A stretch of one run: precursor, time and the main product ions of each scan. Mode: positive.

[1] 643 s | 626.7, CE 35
290.9[28]
374.8[54]
458.6[158]
542.5[999]

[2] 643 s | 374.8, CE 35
206.9[39]
290.7[999]

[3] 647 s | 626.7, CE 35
290.8[20]
374.9[32]
458.6[173]
542.4[999]

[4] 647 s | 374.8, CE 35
206.9[22]
290.7[999]

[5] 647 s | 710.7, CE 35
290.7[43]
374.7[23]
458.6[235]
542.4[999]
626.4[313]

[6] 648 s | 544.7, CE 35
290.7[71]
292.7[89]
374.6[34]
375.9[16]
376.7[59]
458.5[176]
460.4[999]

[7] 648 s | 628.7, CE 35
290.8[14]
292.8[11]
374.7[20]
376.8[24]
458.6[45]
460.0[27]
460.7[110]
542.5[133]
544.4[999]

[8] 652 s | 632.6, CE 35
380.7[72]
464.6[321]
548.5[999]

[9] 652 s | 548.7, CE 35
290.8[19]
296.7[11]
380.7[220]
464.5[999]

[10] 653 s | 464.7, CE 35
380.7[999]

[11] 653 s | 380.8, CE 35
212.8[54]
296.7[999]

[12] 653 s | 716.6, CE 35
464.6[40]
548.5[158]
632.4[999]
673.6[12]

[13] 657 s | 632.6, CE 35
380.7[70]
464.6[331]
548.4[999]

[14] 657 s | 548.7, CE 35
290.8[17]
296.7[16]
380.7[231]
464.6[999]

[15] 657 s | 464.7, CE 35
380.7[999]

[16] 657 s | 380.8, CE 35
212.8[31]
296.7[999]
362.0[36]

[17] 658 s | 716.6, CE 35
464.6[44]
548.5[168]
632.4[999]

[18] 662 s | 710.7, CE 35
290.8[56]
374.5[19]
458.5[225]
542.4[999]
623.8[18]
625.7[129]
626.4[198]

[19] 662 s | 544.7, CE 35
290.8[56]
292.9[73]
374.6[23]
376.1[13]
376.8[43]
458.6[174]
460.5[999]

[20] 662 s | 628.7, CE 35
290.8[15]
292.9[14]
374.5[11]
458.4[61]
459.5[17]
460.5[164]
522.5[20]
542.5[221]
543.7[62]
544.5[999]

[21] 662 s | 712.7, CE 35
290.8[42]
293.0[22]
458.3[72]
459.2[28]
460.6[133]
502.7[19]
542.4[337]
543.7[260]
544.6[942]
576.6[28]
605.5[18]
606.6[27]
623.3[17]
625.7[354]
627.7[999]
628.5[624]
629.1[22]
651.7[22]

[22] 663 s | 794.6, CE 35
290.7[46]
374.6[13]
458.5[193]
542.4[999]
626.3[474]
688.6[15]
707.7[10]
709.5[63]
710.2[652]

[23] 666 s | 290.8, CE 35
122.9[24]
206.7[999]

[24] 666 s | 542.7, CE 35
206.8[12]
290.7[120]
374.7[66]
458.5[999]
482.7[18]

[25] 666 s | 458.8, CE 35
206.7[162]
290.7[999]
374.1[43]
374.7[250]
398.7[37]

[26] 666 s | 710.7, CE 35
290.8[48]
374.6[14]
458.5[255]
542.4[999]
544.6[15]
604.6[57]
623.8[26]
625.2[12]
626.2[355]
650.5[25]

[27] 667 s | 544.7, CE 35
290.7[55]
292.7[77]
374.5[20]
376.6[41]
458.5[173]
460.5[999]
484.7[20]

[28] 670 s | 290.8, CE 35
122.8[22]
206.8[999]

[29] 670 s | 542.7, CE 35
206.8[13]
290.8[119]
374.6[60]
458.5[999]
482.6[24]

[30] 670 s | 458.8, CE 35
206.8[135]
290.7[999]
374.0[19]
374.6[261]
398.8[45]

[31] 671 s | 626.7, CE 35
290.8[21]
458.0[17]
458.6[154]
520.5[28]
542.4[999]

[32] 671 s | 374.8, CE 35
206.8[12]
290.7[999]
314.9[41]

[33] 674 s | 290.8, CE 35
122.8[25]
206.7[999]

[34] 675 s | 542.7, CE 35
290.7[113]
374.7[76]
422.7[12]
436.6[17]
458.5[999]
478.7[12]
482.6[54]
496.8[12]

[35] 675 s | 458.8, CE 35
133.9[25]
206.8[119]
213.0[10]
290.7[999]
291.3[10]
338.7[34]
345.9[18]
347.6[27]
348.2[50]
349.2[15]
368.8[14]
374.7[539]
398.9[165]

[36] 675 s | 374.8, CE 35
207.0[18]
212.9[110]
254.8[74]
266.9[26]
284.8[46]
290.7[999]
314.9[235]
356.9[40]

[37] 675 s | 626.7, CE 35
290.7[14]
337.1[11]
367.0[57]
374.7[12]
458.5[116]
460.7[29]
490.8[27]
520.6[73]
542.4[999]
566.7[29]
580.4[65]

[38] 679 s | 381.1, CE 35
212.8[296]
273.9[92]
283.2[59]
296.7[999]
334.7[787]
336.5[40]
362.0[386]
363.1[823]
365.2[42]

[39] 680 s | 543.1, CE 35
375.1[253]
380.7[222]
407.1[111]
422.7[95]
445.2[984]
447.0[163]
452.8[544]
458.7[778]
459.3[107]
482.7[999]
483.5[78]

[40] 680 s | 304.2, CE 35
286.1[999]

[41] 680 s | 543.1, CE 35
254.0[82]
321.1[69]
330.6[252]
348.7[406]
363.0[341]
370.8[289]
378.7[75]
381.1[999]
407.9[107]
423.0[118]
424.3[135]
445.8[234]
446.4[91]
453.6[136]
483.4[366]
486.9[80]
488.6[75]
498.1[59]

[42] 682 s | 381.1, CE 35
362.0[999]

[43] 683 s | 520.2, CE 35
160.0[105]
176.8[19]
178.0[999]
267.0[19]
268.5[11]
269.2[15]
295.6[15]
296.3[13]
326.2[25]
358.8[13]
400.2[17]
422.8[20]
520.3[16]

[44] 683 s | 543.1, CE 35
199.7[159]
201.2[97]
361.9[243]
363.2[138]
366.0[213]
381.1[549]
385.2[359]
427.3[128]
445.1[616]
483.2[999]
525.1[618]

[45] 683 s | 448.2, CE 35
162.9[443]
177.9[36]
180.9[320]
196.6[81]
222.9[57]
250.2[54]
268.1[364]
285.9[85]
306.7[186]
319.3[45]
325.0[86]
333.2[105]
342.4[37]
343.0[999]
355.4[74]
394.3[57]
430.1[218]
431.1[33]

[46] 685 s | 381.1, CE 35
296.4[999]

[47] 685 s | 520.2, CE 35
159.9[88]
178.0[999]
269.2[11]
296.5[16]

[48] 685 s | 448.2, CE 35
144.2[40]
144.9[82]
148.2[22]
162.8[569]
180.8[401]
216.8[18]
232.1[69]
243.3[21]
249.8[20]
261.2[23]
268.1[192]
288.6[93]
306.9[130]
324.7[84]
342.9[999]
412.0[59]
429.8[52]
430.5[44]

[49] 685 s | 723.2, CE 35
367.1[59]
381.1[418]
444.8[14]
506.8[11]
521.6[28]
543.1[21]
564.7[51]
582.5[17]
583.5[10]
625.1[999]
661.1[11]
704.8[14]

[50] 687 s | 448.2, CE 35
126.9[13]
144.8[75]
162.9[329]
180.9[215]
217.0[36]
234.7[56]
268.1[242]
286.2[23]
289.0[71]
306.8[196]
325.0[44]
342.8[999]
430.2[51]

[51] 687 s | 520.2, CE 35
159.9[102]
177.9[999]
269.6[15]
270.4[10]
296.3[33]

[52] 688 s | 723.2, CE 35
260.0[16]
381.2[695]
440.9[26]
463.1[14]
542.5[49]
543.3[12]
576.8[32]
625.1[999]
625.8[42]
704.6[23]

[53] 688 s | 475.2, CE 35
133.0[999]
163.0[60]
167.0[71]
197.4[51]
256.7[77]
305.2[198]
317.2[71]
332.0[117]
339.0[201]
343.0[60]
377.1[159]
387.0[73]
410.8[42]
447.0[33]
457.7[119]

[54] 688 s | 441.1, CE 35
144.9[20]
162.9[112]
180.9[102]
217.2[10]
220.0[22]
225.0[39]
260.9[187]
279.0[999]
306.1[12]
307.1[21]
335.3[11]
343.0[877]
395.5[20]
423.1[17]

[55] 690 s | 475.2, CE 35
132.9[999]
146.9[120]
214.7[45]
294.8[205]
303.1[51]
312.8[41]
335.2[81]
336.7[270]
343.2[149]
397.9[37]
402.9[40]
413.3[62]
419.3[59]
439.3[140]
446.9[133]
456.8[144]
458.5[41]
459.4[73]

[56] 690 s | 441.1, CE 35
162.9[145]
180.8[113]
214.9[11]
260.9[155]
279.0[945]
284.9[16]
307.0[15]
325.0[19]
335.9[11]
343.0[999]
357.2[15]
368.1[13]
394.8[10]

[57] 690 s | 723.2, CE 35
366.6[20]
381.1[297]
453.1[20]
525.5[49]
526.4[13]
542.9[89]
561.0[49]
589.8[76]
625.2[999]
638.8[28]
705.3[36]

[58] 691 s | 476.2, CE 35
133.9[999]
145.0[10]
162.9[150]
180.8[127]
234.8[32]
258.1[16]
276.0[26]
296.0[167]
306.8[65]
324.7[45]
342.1[28]
343.0[440]
378.0[10]
382.7[18]
458.1[40]

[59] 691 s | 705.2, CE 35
363.1[65]
381.1[154]
445.2[12]
456.7[47]
525.2[200]
533.2[323]
543.1[549]
606.7[165]
645.3[999]
646.5[44]
687.3[44]

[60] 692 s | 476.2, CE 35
133.9[999]
144.8[11]
162.9[190]
180.9[113]
215.8[25]
288.7[22]
296.0[108]
306.9[88]
324.9[72]
342.4[44]
343.0[394]

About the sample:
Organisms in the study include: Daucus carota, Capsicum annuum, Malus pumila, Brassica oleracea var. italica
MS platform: LTQ-FT (Thermo Fisher Scientific)
This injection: organism: Cucurbita maxima; isolate: KDRI2022_SE62_KP014; tissue: fruit
Study: LC-MS analysis of 15 vegetables and fruits
